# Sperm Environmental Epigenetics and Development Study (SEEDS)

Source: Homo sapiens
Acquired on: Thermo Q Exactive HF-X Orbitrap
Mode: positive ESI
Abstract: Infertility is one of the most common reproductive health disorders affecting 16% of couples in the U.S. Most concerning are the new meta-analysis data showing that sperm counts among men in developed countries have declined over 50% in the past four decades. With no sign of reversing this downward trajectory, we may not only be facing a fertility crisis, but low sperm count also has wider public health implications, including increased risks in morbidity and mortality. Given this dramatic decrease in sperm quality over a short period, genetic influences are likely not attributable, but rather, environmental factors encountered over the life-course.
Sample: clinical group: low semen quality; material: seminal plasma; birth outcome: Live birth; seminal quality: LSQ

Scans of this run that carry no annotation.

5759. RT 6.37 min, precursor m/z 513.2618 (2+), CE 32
84.0445(533)
84.0809(82)
86.0965(250)
101.0711(107)
110.0715(1000)
129.1026(101)
201.1241(316)
202.1271(76)
213.0980(236)
475.7482(78)
513.2635(666)
655.3572(172)
714.3565(80)
813.4310(107)

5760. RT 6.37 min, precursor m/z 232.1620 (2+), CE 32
55.0546(213)
84.0810(542)
85.0284(236)
152.1254(254)
165.1152(274)
166.1231(299)
174.1205(542)
187.1645(235)
188.1176(1000)
192.1566(372)
201.1629(410)
214.1519(940)
223.1568(718)
391.2598(273)

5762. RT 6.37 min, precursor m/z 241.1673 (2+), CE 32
84.0810(268)
166.1230(255)
174.1206(210)
183.9127(190)
188.1176(688)
201.1624(277)
202.1335(171)
214.1521(249)
223.1568(1000)
223.6591(261)
227.0200(204)
229.0013(247)
232.1627(335)
391.2587(175)

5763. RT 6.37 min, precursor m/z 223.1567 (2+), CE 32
207.0325(76)
209.0109(33)
214.1510(39)
225.0431(1000)
225.0860(21)
226.0436(24)
227.0220(98)

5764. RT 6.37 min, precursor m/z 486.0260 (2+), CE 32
84.0445(751)
84.0811(138)
86.0966(1000)
88.0394(106)
101.0712(234)
110.0715(574)
129.1024(208)
132.1022(81)
141.1028(80)
158.0931(83)
201.1238(654)
229.1188(93)
654.6948(90)
691.7192(82)

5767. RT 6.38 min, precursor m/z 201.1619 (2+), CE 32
84.9597(241)
86.0965(221)
100.9909(120)
108.9593(125)
139.1177(111)
141.1022(111)
154.9661(171)
155.0376(246)
159.0131(688)
166.1227(109)
173.0492(1000)
187.0201(170)
191.0594(274)
192.1572(426)

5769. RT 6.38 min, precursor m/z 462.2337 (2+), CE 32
70.0651(387)
84.0443(658)
84.0809(558)
86.0963(216)
101.0708(195)
110.0712(1000)
120.0808(979)
129.1024(458)
136.0770(122)
148.2792(106)
219.5474(102)
459.7232(174)
462.2383(537)
526.2572(168)

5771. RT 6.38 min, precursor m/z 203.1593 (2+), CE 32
55.0545(34)
58.0654(28)
72.0807(69)
84.0804(31)
84.9595(71)
112.1123(597)
126.0552(68)
129.1389(1000)
159.1143(59)
161.0112(45)
170.9914(70)
185.0069(41)
189.0001(189)
333.2508(33)

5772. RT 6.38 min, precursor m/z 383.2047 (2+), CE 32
70.0656(233)
72.0811(165)
84.0446(218)
84.0802(181)
102.0548(222)
110.0714(422)
207.0661(263)
347.7245(133)
364.7037(227)
365.1989(147)
373.7136(406)
374.2055(501)
374.7008(152)
383.2080(1000)

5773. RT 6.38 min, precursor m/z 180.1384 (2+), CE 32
84.9598(1000)
88.9526(129)
100.9523(76)
102.9702(138)
103.9397(106)
105.0339(136)
116.9863(115)
121.0080(114)
134.9964(88)
139.0188(142)
145.9675(79)
147.9658(166)
149.0015(74)
149.0250(123)

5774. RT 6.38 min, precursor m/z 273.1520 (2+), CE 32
110.0708(142)
112.1124(158)
139.1112(169)
191.6219(101)
202.8757(156)
202.9130(419)
216.8927(107)
218.8696(304)
220.8829(175)
230.9064(312)
240.8926(123)
258.9009(1000)
445.6511(114)
478.6240(100)

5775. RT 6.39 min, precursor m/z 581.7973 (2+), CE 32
84.0445(435)
84.0807(306)
86.0966(493)
87.0554(95)
101.0710(178)
110.0716(1000)
120.0815(214)
129.1028(355)
136.0755(160)
201.1233(252)
223.1098(244)
251.1008(108)
505.3254(77)
576.3148(87)

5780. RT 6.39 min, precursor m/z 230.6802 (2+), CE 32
58.0655(315)
84.9599(301)
112.1130(252)
116.0697(230)
144.9991(199)
170.9150(407)
188.9250(425)
198.9856(445)
199.0222(545)
203.0207(410)
213.1622(528)
216.9191(258)
217.0342(1000)
222.1660(594)

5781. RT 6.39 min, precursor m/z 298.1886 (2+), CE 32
87.0555(479)
99.0076(200)
210.1383(242)
213.6597(226)
218.6521(304)
219.1466(250)
227.6570(1000)
228.1584(310)
236.6618(244)
241.6549(292)
282.0515(185)
300.0626(806)
417.3128(188)
481.3265(330)

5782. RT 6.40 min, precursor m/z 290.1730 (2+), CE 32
114.1029(1000)
135.0804(577)
137.0965(267)
175.1172(256)
228.1616(323)
237.1625(593)
246.1655(616)
250.1701(292)
272.1631(624)
278.2133(407)
281.1687(732)
281.6725(269)
290.1713(789)
337.2605(530)

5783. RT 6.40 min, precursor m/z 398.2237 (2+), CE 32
70.0653(1000)
86.0970(116)
110.0719(224)
126.0549(84)
129.1041(88)
181.1161(152)
195.1148(244)
201.1234(128)
213.1237(341)
243.6393(700)
244.1415(150)
292.1649(400)
389.2172(492)
391.5583(81)

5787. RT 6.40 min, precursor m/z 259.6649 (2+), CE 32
58.0657(160)
76.0397(155)
84.0811(318)
85.0286(601)
112.1127(260)
183.9131(185)
201.1117(296)
203.9394(133)
213.9605(166)
218.8697(150)
227.9362(224)
251.7043(1000)
391.2985(239)
415.2965(195)

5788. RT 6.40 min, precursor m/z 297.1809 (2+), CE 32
73.0468(30)
87.0551(31)
225.0434(22)
226.6501(40)
227.6570(53)
235.6532(29)
265.0207(65)
266.9909(35)
281.0514(219)
283.0308(205)
285.0466(22)
299.0618(1000)
300.0633(73)

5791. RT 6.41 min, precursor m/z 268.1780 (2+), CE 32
76.0392(245)
112.1117(248)
114.1022(467)
168.1281(276)
175.1172(339)
235.6636(369)
237.1615(522)
244.6682(1000)
246.1645(567)
250.1673(812)
259.1737(618)
259.6787(233)
268.1745(570)
415.2934(253)

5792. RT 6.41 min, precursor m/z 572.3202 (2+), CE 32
84.0444(646)
84.0811(230)
86.0964(499)
101.0709(238)
110.0715(1000)
120.0812(154)
129.1025(350)
158.0934(98)
201.1231(370)
567.3040(88)
572.3259(219)
692.0299(94)
734.3714(95)
734.7141(102)

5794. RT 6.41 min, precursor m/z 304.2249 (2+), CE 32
58.0653(198)
76.0393(1000)
77.2514(198)
84.0443(244)
84.0809(591)
112.1133(213)
116.0706(271)
218.8691(446)
220.8828(174)
264.7100(327)
273.2227(337)
273.7228(294)
295.4278(177)
503.3084(371)

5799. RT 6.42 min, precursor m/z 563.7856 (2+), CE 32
84.0442(164)
84.0806(108)
86.0965(219)
101.0712(72)
110.0715(1000)
129.1021(138)
136.0768(81)
201.1236(171)
213.0987(139)
237.1228(112)
460.2805(91)
559.2693(68)
559.5209(84)
563.7927(413)

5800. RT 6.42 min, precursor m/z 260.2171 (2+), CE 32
58.0652(222)
84.0805(312)
85.0288(320)
112.1125(310)
183.9128(297)
185.9276(179)
203.9378(193)
213.9606(269)
214.1685(147)
227.9398(180)
251.7040(1000)
252.2064(323)
260.2167(391)
391.2931(308)

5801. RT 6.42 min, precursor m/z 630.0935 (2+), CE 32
101.0709(201)
110.0716(1000)
129.1021(280)
132.1026(99)
136.0758(195)
147.0770(71)
156.0767(109)
185.1640(70)
201.1228(322)
209.1396(69)
251.1540(75)
734.3828(175)
734.7159(236)
735.0343(93)

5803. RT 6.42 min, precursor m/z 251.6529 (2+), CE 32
70.0652(254)
72.0809(300)
86.0965(420)
88.0394(359)
112.0870(166)
127.0867(267)
152.0704(201)
175.1189(209)
187.1081(667)
188.9690(169)
206.9799(234)
234.1349(210)
288.2027(1000)
387.2704(189)

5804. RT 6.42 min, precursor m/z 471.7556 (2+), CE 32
74.0601(459)
84.0446(293)
110.0714(221)
120.0807(329)
136.0757(198)
140.0709(361)
168.0655(205)
185.0930(194)
203.1026(1000)
231.0973(652)
462.7463(254)
471.7542(343)
712.4119(1000)
713.4099(291)

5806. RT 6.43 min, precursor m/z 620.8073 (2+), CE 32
110.0715(835)
130.0660(57)
159.0921(96)
195.0871(43)
213.0983(399)
216.0982(58)
583.2906(76)
583.7889(54)
612.2952(69)
620.8083(1000)
929.4503(69)
1000.5226(94)
1028.5189(142)
1029.5157(66)

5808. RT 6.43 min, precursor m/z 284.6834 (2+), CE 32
60.0446(1000)
138.0533(92)
188.0682(677)
252.6741(138)
257.6661(138)
266.6714(125)
275.6786(348)
276.1787(103)
418.2964(128)
436.3040(262)
463.3162(604)
464.3172(131)
481.3264(444)
482.3318(87)

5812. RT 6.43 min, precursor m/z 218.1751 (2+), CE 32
84.9597(131)
100.0839(115)
129.0912(1000)
145.0512(109)
159.1154(122)
173.0488(171)
183.9119(146)
187.0030(307)
190.0252(136)
190.9978(155)
204.0179(132)
205.0123(977)
206.9807(125)
218.1789(219)

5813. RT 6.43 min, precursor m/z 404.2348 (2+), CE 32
72.0808(243)
84.0808(373)
88.0399(319)
110.0715(1000)
115.6562(189)
135.0813(187)
161.1214(214)
213.1027(222)
372.6154(197)
388.8409(189)
395.2289(719)
395.7211(274)
478.5095(205)

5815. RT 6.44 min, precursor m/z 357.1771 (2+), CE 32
72.9284(289)
74.0603(795)
84.0809(378)
86.0957(334)
90.6188(241)
102.0556(401)
110.0714(1000)
139.9848(295)
156.0773(880)
201.1240(692)
217.0463(296)
285.1308(322)
485.2518(553)
486.2495(298)

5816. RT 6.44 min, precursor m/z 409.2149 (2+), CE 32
70.0288(60)
70.0653(99)
72.0808(135)
84.0446(105)
86.0962(65)
87.0553(157)
88.0394(236)
110.0715(1000)
111.0753(86)
130.0654(68)
159.0919(165)
213.0963(295)
393.5301(177)
569.2765(70)

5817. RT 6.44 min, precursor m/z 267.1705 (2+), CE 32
84.0813(115)
90.0550(374)
106.9851(108)
110.0710(150)
120.0815(191)
154.0841(171)
221.1068(119)
222.8939(118)
235.1646(184)
244.1667(714)
244.6712(262)
249.0991(265)
267.1710(1000)
415.2961(477)

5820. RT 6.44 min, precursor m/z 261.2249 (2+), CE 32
58.0654(222)
84.0805(196)
85.0282(71)
98.0970(51)
112.1120(306)
215.1779(119)
224.1854(109)
252.2050(236)
252.7114(1000)
253.2122(263)
261.2271(559)
393.3099(224)
394.3139(61)
464.3889(70)

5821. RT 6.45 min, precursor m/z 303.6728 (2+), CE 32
58.0653(428)
76.0392(1000)
81.0697(286)
84.0809(816)
98.0962(282)
112.1123(719)
129.1397(475)
139.1125(486)
252.2183(352)
264.7108(763)
270.9183(478)
273.2245(763)
295.7130(360)
503.3034(278)

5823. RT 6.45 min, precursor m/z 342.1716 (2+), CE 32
86.0965(399)
88.0393(81)
110.0716(397)
141.1027(89)
156.0771(840)
156.1027(79)
183.1133(101)
201.1236(1000)
202.1261(63)
229.1185(73)
269.1600(78)
340.2001(52)
455.2243(266)
456.2270(50)

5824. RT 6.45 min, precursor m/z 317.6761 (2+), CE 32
84.0445(246)
110.0715(763)
156.0767(588)
176.0837(274)
221.1034(562)
248.1122(256)
249.0985(1000)
266.1229(239)
267.1092(936)
290.6604(454)
291.1555(274)
297.1851(689)
299.6650(474)
315.1955(732)

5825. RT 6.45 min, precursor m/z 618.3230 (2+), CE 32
86.0966(487)
101.0711(255)
110.0717(580)
129.1023(1000)
130.0501(310)
136.0753(290)
147.0771(433)
216.0985(183)
275.1729(392)
438.2426(187)
552.2814(348)
618.3260(488)
665.3594(251)
778.4462(179)

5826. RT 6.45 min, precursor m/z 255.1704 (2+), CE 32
70.0652(101)
114.1030(136)
159.1209(106)
168.1262(300)
181.1145(108)
188.1227(121)
215.1651(456)
215.6654(125)
224.1702(221)
228.1544(125)
237.1600(1000)
237.6617(274)
246.1650(481)
246.6671(109)

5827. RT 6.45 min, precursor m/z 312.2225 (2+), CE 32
84.0807(295)
91.0549(124)
110.0709(110)
112.1121(450)
129.1387(803)
135.0815(130)
203.2230(540)
205.1236(183)
213.0993(170)
272.7124(144)
281.0531(247)
281.2236(284)
299.0612(1000)
385.2027(104)

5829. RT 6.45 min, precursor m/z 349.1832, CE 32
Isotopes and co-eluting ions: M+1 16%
348.9841(8)
349.1833(1000)

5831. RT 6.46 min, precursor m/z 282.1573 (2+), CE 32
110.0714(712)
150.0664(209)
156.0763(1000)
178.0609(197)
195.0860(531)
201.1253(182)
213.0983(925)
223.0957(235)
253.8813(364)
264.1470(346)
282.1614(201)
297.1862(595)
300.0620(934)
315.1962(510)

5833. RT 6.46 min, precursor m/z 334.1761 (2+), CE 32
152.0580(1000)
165.0544(235)
192.2338(227)
201.7789(250)
293.1638(710)
302.1687(894)
311.6730(302)
316.2013(438)
325.1716(428)

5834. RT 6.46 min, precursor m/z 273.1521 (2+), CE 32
110.0714(701)
122.0720(157)
156.0770(927)
167.0924(394)
178.0612(218)
195.0874(532)
202.9117(477)
213.0974(939)
220.8840(135)
230.9071(192)
258.9015(1000)
264.1453(299)
297.1846(624)
315.1930(353)

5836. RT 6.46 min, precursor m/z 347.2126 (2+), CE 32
70.1928(176)
81.0697(208)
84.0807(1000)
87.2476(196)
110.0712(514)
121.0000(201)
129.1374(234)
156.0778(605)
213.0989(444)
320.6916(358)
329.1990(438)
329.6939(350)
338.2098(291)
341.1880(287)

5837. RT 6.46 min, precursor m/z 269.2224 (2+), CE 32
81.0705(257)
84.0812(409)
112.1121(439)
140.6423(199)
149.6474(549)
158.1600(1000)
237.1130(271)
359.1085(190)
481.5993(220)

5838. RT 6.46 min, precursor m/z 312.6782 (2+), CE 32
76.0392(43)
84.0811(78)
91.0544(198)
110.0707(38)
112.1121(182)
129.1390(156)
149.0224(122)
203.2228(136)
281.0511(267)
281.2232(58)
281.7278(41)
283.0304(68)
297.0472(58)
299.0616(1000)

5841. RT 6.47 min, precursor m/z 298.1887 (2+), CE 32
81.0701(33)
84.0810(33)
87.0560(46)
99.0818(29)
227.1524(53)
227.6600(44)
265.0245(29)
266.0211(62)
281.0532(97)
282.0527(220)
283.0386(78)
284.0296(161)
300.0623(1000)
301.0600(149)

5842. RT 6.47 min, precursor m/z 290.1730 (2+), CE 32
54.8729(308)
60.7727(315)
70.0653(365)
110.0716(502)
112.1133(385)
114.1032(435)
129.6536(339)
218.8692(1000)
243.1440(525)
246.1195(422)
252.1570(389)
271.6543(430)
280.6872(374)
302.8266(377)

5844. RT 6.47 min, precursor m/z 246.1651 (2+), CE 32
114.1029(155)
145.1233(133)
159.1204(117)
168.1263(133)
174.1262(116)
181.1144(131)
183.9126(141)
188.1227(160)
215.1650(381)
223.1618(140)
228.1551(190)
237.1601(1000)
237.6612(246)
246.1669(302)

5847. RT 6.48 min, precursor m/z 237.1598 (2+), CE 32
70.0653(124)
73.0469(124)
114.1028(169)
145.1230(133)
167.1183(94)
188.1229(94)
204.9642(97)
207.0708(216)
215.1652(192)
222.9793(207)
223.0637(1000)
223.1618(107)
228.1539(184)
237.1614(317)

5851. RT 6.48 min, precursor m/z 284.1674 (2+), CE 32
81.0702(200)
84.0809(391)
95.0858(527)
100.1127(1000)
110.0719(203)
141.0915(434)
167.1071(205)
211.1368(187)
257.1532(920)
266.1564(927)
266.6594(232)
275.1646(412)
286.0123(199)
302.0628(235)

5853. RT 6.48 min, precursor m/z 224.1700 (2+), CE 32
149.9617(20)
168.1268(38)
208.0329(63)
210.0143(27)
215.1655(69)
224.1707(215)
226.0438(1000)
227.0417(137)
228.0225(98)

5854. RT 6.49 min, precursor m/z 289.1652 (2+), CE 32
51.5688(503)
88.0391(981)
98.7035(902)
108.2809(663)
110.0711(1000)
116.5456(563)
134.0456(701)
156.0780(920)
163.4298(748)
220.9378(683)

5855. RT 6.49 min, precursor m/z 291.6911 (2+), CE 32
56.0498(285)
74.0601(854)
84.0438(285)
208.8826(242)
218.8669(1000)
219.8696(235)
220.8849(288)
261.8895(542)
277.9206(463)
418.2870(220)
436.3063(217)
463.3161(305)
464.3244(220)
481.3280(476)

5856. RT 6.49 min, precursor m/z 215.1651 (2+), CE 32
84.0815(324)
114.1026(486)
145.1231(382)
159.1174(307)
166.1289(435)
168.9274(308)
182.9025(491)
182.9410(389)
186.9339(302)
187.0269(334)
200.9503(362)
201.0437(310)
215.1667(1000)
412.2910(440)

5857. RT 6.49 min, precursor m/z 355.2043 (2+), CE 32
56.0498(202)
74.0602(1000)
84.0445(621)
140.0704(159)
185.0937(115)
203.1026(431)
231.0984(158)
346.1981(168)
355.2032(404)
434.2914(230)
479.3113(867)
480.3163(203)
608.3530(614)
609.3560(143)

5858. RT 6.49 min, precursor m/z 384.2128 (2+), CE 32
70.0646(272)
84.0443(424)
84.0808(420)
110.0710(231)
375.2124(305)
384.2097(1000)
458.2433(256)

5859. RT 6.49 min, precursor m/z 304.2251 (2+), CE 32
84.0450(475)
84.0812(429)
112.1119(354)
130.0499(1000)
139.1124(245)
148.0617(258)
218.8704(459)
220.8862(304)
252.2216(285)
264.7141(268)
272.6756(244)
273.2263(508)
286.6771(229)
415.2998(626)

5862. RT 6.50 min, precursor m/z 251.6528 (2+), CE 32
84.9593(89)
98.9839(91)
174.9532(83)
188.9693(688)
204.9624(109)
206.9805(1000)
207.9802(90)
218.9792(511)
219.9818(125)
220.9956(134)
236.9480(81)
236.9915(806)
237.9921(163)
302.7596(82)

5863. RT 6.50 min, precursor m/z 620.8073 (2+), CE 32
86.0966(413)
101.0710(316)
102.0552(256)
110.0715(1000)
129.1024(673)
136.0754(220)
147.0773(310)
477.2377(232)
613.9235(228)
617.1051(241)
617.3079(377)
617.5112(520)
617.7146(268)
691.3411(226)

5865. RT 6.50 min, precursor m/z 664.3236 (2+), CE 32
110.0715(826)
156.0769(146)
159.0927(79)
202.0831(61)
213.0984(338)
227.1400(76)
626.8062(78)
652.8551(106)
653.1089(134)
653.3591(97)
664.3243(1000)
1016.4977(61)
1087.5571(87)
1115.5530(115)

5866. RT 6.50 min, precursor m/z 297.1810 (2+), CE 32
73.0468(25)
87.0555(38)
226.6492(135)
227.1509(31)
235.6541(52)
258.6581(43)
265.0204(56)
266.9896(34)
281.0515(194)
283.0303(187)
299.0618(1000)
300.0636(62)
415.2931(29)
479.3130(33)

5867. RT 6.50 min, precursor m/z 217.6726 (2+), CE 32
72.0804(218)
84.9599(150)
99.0805(970)
129.0866(279)
144.9971(161)
160.9166(209)
174.9325(282)
185.0028(327)
186.9690(485)
189.0239(814)
202.9633(1000)
203.0156(817)
209.1585(553)
363.2629(166)

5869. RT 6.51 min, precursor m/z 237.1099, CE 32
73.0469(186)
89.0413(44)
91.0572(74)
107.0525(91)
174.9528(48)
188.9682(50)
192.9645(85)
204.9639(82)
206.9781(43)
207.0315(63)
207.0701(203)
222.9735(127)
223.0637(1000)
225.0830(59)

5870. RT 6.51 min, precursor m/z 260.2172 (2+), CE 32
58.0647(106)
60.0803(101)
84.0812(129)
85.0285(1000)
112.1121(153)
183.9138(119)
185.9248(95)
201.1128(321)
201.6591(185)
210.1692(79)
213.9569(102)
227.9379(113)
251.7040(287)
252.2004(94)

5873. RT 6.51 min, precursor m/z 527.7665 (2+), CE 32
84.0446(181)
84.0808(199)
86.0967(181)
101.0709(96)
110.0714(1000)
129.1021(205)
187.1438(188)
195.0875(76)
201.1229(99)
473.4883(114)
473.7351(111)
527.7719(141)
630.9843(127)
631.3083(141)

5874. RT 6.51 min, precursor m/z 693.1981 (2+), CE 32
101.0711(151)
110.0716(1000)
120.0811(641)
129.1026(844)
235.1178(142)
647.5764(201)
647.8300(272)
648.0748(150)
652.3328(167)
652.5846(142)
688.3357(142)
688.8361(206)
1363.4165(351)
1364.3743(233)

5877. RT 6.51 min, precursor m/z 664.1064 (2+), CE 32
110.0715(1000)
129.1022(94)
156.0768(232)
159.0922(81)
201.1232(69)
213.0983(346)
227.1392(125)
626.8080(93)
652.8547(191)
653.1077(203)
653.3601(241)
1016.4766(85)
1087.5554(107)
1115.5580(154)

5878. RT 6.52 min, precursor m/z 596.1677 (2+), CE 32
84.0446(443)
84.0809(255)
86.0967(328)
101.0712(199)
110.0715(1000)
120.0810(317)
129.1023(370)
130.0503(174)
136.0758(234)
147.0762(142)
209.1290(231)
460.2823(341)
681.9702(177)
693.0912(130)

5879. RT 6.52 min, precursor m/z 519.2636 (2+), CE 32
72.0807(190)
84.0444(652)
84.0808(586)
86.0968(648)
101.0709(198)
110.0715(1000)
112.1124(530)
120.0804(209)
129.1026(379)
129.1390(393)
147.0766(182)
201.1239(492)
391.2931(370)
519.2690(406)

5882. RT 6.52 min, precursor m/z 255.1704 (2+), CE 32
55.6450(100)
167.1176(100)
168.1241(147)
214.1560(112)
215.1650(413)
223.0621(170)
224.1696(292)
225.0439(214)
227.0625(105)
237.1608(1000)
237.6617(228)
240.9357(271)
241.0383(208)
246.1655(345)

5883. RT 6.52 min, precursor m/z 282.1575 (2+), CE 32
110.0717(281)
112.4898(86)
150.3981(82)
156.0779(249)
195.0873(162)
213.0990(206)
249.0973(128)
253.8824(415)
263.1631(186)
282.1593(141)
284.0293(130)
285.0091(126)
300.0625(1000)
301.0670(105)

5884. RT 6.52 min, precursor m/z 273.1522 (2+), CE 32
110.0725(83)
156.0770(174)
184.8998(77)
188.8970(85)
202.8730(102)
202.9112(505)
213.0984(123)
216.8914(91)
218.8689(181)
220.8822(163)
230.9081(241)
240.8901(125)
258.8996(1000)
264.7132(120)

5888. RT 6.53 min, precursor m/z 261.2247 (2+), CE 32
58.0653(206)
84.0807(223)
112.1123(246)
129.1027(46)
201.1821(56)
202.1622(65)
215.1775(100)
224.1814(65)
252.2054(121)
252.7113(1000)
253.2132(249)
261.2255(727)
393.3094(234)
464.3841(89)

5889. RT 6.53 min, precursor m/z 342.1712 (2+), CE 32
84.0449(104)
86.0969(494)
88.0394(140)
110.0709(434)
134.0459(121)
141.1024(123)
156.0773(1000)
156.1035(128)
183.1132(115)
201.1229(885)
202.1254(85)
269.1589(123)
455.2268(279)
568.2202(100)

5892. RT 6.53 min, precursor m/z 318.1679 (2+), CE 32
84.0447(264)
110.0716(899)
156.0763(638)
176.0817(292)
221.1048(658)
249.0980(974)
256.1178(147)
267.1107(1000)
267.1696(192)
285.1199(196)
297.1847(673)
298.1898(159)
315.1936(655)
333.2016(154)

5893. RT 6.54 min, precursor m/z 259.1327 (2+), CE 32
84.0812(802)
84.9598(317)
127.0508(485)
164.9001(550)
202.9127(512)
212.9458(460)
218.8696(908)
227.6164(757)
227.9399(578)
228.6246(1000)
236.6232(846)
244.9268(362)
250.1284(852)
250.6281(379)

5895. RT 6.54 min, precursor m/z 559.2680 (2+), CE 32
84.0445(342)
84.0810(140)
86.0966(166)
101.0715(96)
110.0715(1000)
129.1029(127)
136.0755(297)
182.0806(125)
209.1392(205)
416.2537(147)
555.0230(208)
555.2548(222)
555.4811(120)
559.2717(387)

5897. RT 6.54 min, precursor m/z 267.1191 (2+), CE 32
73.1541(50)
77.5098(45)
84.0803(56)
120.0802(107)
135.0798(53)
179.1049(61)
189.5939(44)
209.0774(127)
213.3965(44)
221.1052(48)
226.1049(75)
249.1041(120)
257.6510(88)
267.1208(1000)

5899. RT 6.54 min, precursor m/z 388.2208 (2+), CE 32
72.0819(431)
84.0446(705)
84.0808(1000)
87.1308(370)
110.0712(908)
120.0809(978)
129.1042(442)
302.7889(945)

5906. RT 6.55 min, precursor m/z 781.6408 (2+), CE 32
110.0718(632)
126.0552(537)
138.0547(461)
144.0658(411)
186.0763(485)
201.1235(592)
204.0868(390)
274.0918(358)
314.0841(601)
668.3494(392)
668.6021(507)
823.1023(822)
823.4404(1000)
823.7781(684)

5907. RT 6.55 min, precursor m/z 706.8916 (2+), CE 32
129.1024(454)
130.0501(68)
147.0765(109)
186.1239(60)
216.0974(60)
240.1340(90)
260.1609(46)
565.2977(64)
583.3070(103)
660.3690(42)
682.3755(71)
706.8934(1000)
731.4069(80)
830.4753(42)

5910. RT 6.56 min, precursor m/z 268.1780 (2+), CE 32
94.8027(22)
109.0635(24)
110.0716(118)
110.0862(22)
213.1567(37)
227.1658(57)
236.1695(253)
236.6710(62)
245.1755(1000)
245.6765(188)
253.8778(26)
268.1781(401)
362.2656(27)
380.2776(31)

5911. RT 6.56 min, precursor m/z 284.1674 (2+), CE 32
60.0448(434)
84.0812(466)
95.0856(547)
100.1129(226)
235.1577(227)
257.1503(925)
257.6540(296)
266.1574(1000)
274.6702(238)
275.1634(808)
275.6645(221)
286.0116(211)
461.3042(297)
479.3131(247)

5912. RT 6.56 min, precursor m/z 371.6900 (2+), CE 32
72.0810(154)
84.0445(842)
86.0965(395)
129.0661(920)
132.1019(446)
195.0771(212)
197.1282(177)
212.1036(414)
223.0717(99)
240.0981(1000)
241.1016(87)
243.1343(247)
308.1614(79)
354.1688(120)

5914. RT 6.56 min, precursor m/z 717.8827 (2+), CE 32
101.0715(47)
110.0717(163)
126.0557(59)
129.1025(269)
185.1669(49)
240.1359(57)
583.3133(46)
682.3450(54)
695.8511(53)
696.1054(66)
717.8853(1000)
753.3729(81)
852.4549(83)
965.5377(52)

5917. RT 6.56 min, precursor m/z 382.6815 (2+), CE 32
72.0807(639)
73.0381(353)
82.1422(345)
84.0446(423)
84.0805(621)
88.0396(722)
103.6985(357)
110.0716(1000)
129.1019(550)
152.8922(349)
174.8648(384)
364.2114(468)
441.4883(392)
506.8501(432)

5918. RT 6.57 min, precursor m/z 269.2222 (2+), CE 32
81.0698(165)
84.0807(170)
110.0716(135)
112.1122(439)
123.0421(121)
129.1386(568)
181.0841(228)
203.2247(377)
213.6535(125)
217.1235(310)
222.6559(152)
236.6727(223)
245.6766(1000)
246.1757(137)

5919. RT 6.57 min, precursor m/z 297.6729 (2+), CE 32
73.0470(149)
87.0556(184)
226.6492(474)
227.1503(168)
235.6544(182)
258.6558(220)
265.0203(240)
280.1610(243)
281.0512(677)
282.0524(218)
283.0308(672)
284.0302(190)
300.0625(1000)
479.3116(138)

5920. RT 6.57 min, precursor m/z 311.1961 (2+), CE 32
69.0702(88)
72.0810(66)
110.0714(156)
247.1805(55)
256.1859(299)
256.6838(140)
265.1909(353)
265.6928(100)
279.1877(235)
279.6895(99)
288.1937(812)
288.6946(268)
302.1894(112)
311.1975(1000)
